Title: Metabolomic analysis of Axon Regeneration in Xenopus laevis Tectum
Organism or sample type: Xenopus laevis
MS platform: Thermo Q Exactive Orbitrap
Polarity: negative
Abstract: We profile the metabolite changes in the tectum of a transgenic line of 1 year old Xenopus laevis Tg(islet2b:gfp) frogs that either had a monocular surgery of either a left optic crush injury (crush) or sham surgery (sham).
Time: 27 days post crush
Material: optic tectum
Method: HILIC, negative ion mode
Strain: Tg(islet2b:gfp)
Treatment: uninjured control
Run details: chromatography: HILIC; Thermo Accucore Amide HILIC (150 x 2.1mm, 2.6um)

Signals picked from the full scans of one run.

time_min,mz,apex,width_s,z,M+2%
3.69,296.998,5.7e3,9,-,-
3.69,197.791,5.7e3,9,-,-
3.69,197.795,5.5e3,7,-,-
3.69,261.144,5.3e3,10,-,-
3.69,269.747,4.6e3,20,-,-
3.69,112.996,4.5e3,9,-,-
3.69,132.872,4.3e3,9,-,-
3.69,234.762,4.0e3,14,-,-
3.69,132.851,4.0e3,21,-,-
3.69,231.818,3.6e3,38,-,-
3.69,212.834,3.6e3,8,-,-
3.73,179.863,1.0e4,25,-,-
3.73,789.540,5.9e3,9,-,-
3.74,68.994,5.0e4,13,-,-
3.78,105.018,2.5e4,9,-,-
3.78,84.989,2.2e4,16,-,-
3.78,148.952,2.0e4,6,-,-
3.78,337.082,1.1e4,17,-,-
3.80,300.097,3.6e4,17,1,-
3.80,195.816,1.3e4,13,-,-
3.80,211.831,4.9e3,15,-,-
3.80,206.944,3.4e3,12,-,-
3.81,172.091,6.1e4,22,1,-
3.81,441.682,6.1e4,4,-,-
3.81,180.899,6.0e4,9,-,-
3.81,128.959,5.7e4,4,-,-
3.81,439.685,5.7e4,4,-,-
3.81,391.189,5.4e4,10,1,-
3.81,107.993,4.6e4,7,-,-
3.81,211.065,4.3e4,13,-,-
3.81,174.094,4.3e4,21,-,-
3.81,219.855,4.3e4,4,-,-
3.81,221.852,4.2e4,4,-,-
3.81,142.896,4.1e4,6,-,-
3.81,383.158,4.0e4,4,-,-
3.81,189.931,4.0e4,9,-,-
3.81,135.970,4.0e4,9,-,-
3.81,443.679,3.8e4,4,-,-
3.81,186.001,3.7e4,8,-,-
3.81,180.973,3.4e4,4,-,-
3.81,260.141,3.3e4,14,-,-
3.81,224.803,2.9e4,8,-,-
3.81,382.164,2.8e4,5,-,-
3.81,248.961,2.4e4,4,-,-
3.81,172.092,2.2e4,10,-,-
3.81,293.090,2.1e4,5,-,-
3.81,259.817,1.9e4,4,-,-
3.81,102.956,1.8e4,4,-,-
3.81,437.688,1.8e4,8,-,-
3.81,277.131,1.5e4,6,-,-
3.81,316.948,1.3e4,14,-,-
3.81,219.091,1.3e4,21,-,-
3.81,225.897,1.3e4,36,-,-
3.81,445.676,1.3e4,4,-,-
3.81,128.932,1.3e4,41,-,-
3.81,88.003,1.3e4,4,-,-
3.81,469.713,1.2e4,6,-,-
3.81,506.708,1.2e4,7,-,-
3.81,129.975,1.1e4,4,-,-
3.81,159.844,1.1e4,4,-,-
3.81,231.071,1.0e4,4,-,-
3.81,174.864,9.5e3,5,-,-
3.81,179.841,8.8e3,5,-,-
3.81,245.947,8.7e3,13,-,-
3.81,98.948,8.3e3,4,-,-
3.81,92.927,7.8e3,24,-,-
3.81,87.730,7.3e3,7,-,-
3.81,452.680,6.9e3,10,-,-
3.81,335.999,6.7e3,15,-,-
3.81,789.565,6.7e3,7,-,-
3.81,100.903,6.5e3,18,-,-
3.81,471.710,6.5e3,4,-,-
3.81,433.236,6.4e3,9,-,-
3.81,348.010,5.9e3,6,-,-
3.81,286.089,5.9e3,18,-,-
3.81,163.907,5.9e3,20,-,-
3.81,87.729,5.5e3,10,-,-
3.81,119.993,5.2e3,7,-,-
3.81,158.072,5.2e3,9,-,-
3.81,247.128,5.2e3,18,-,-
3.81,75.007,4.6e3,13,-,-
3.81,267.953,4.3e3,7,-,-
3.81,132.019,4.2e3,15,-,-
3.81,191.930,3.8e3,7,-,-
3.81,333.995,3.8e3,17,-,-
3.81,183.857,3.5e3,12,-,-
3.81,218.986,3.4e3,18,-,-
3.83,172.084,4.0e4,17,-,-
3.83,144.991,4.0e4,9,-,-
3.83,118.991,6.0e3,16,-,-
3.85,91.001,2.8e4,8,-,-
3.87,112.982,2.2e4,14,-,-
3.87,112.982,1.2e4,13,-,-
3.87,233.931,4.1e3,30,-,-
3.88,128.959,4.0e4,6,-,-
3.88,314.113,2.2e4,25,-,-
3.88,195.806,1.8e4,16,-,-
3.88,172.093,1.0e4,17,-,-
3.88,384.936,6.0e3,32,-,-
3.90,186.001,4.4e4,8,-,-
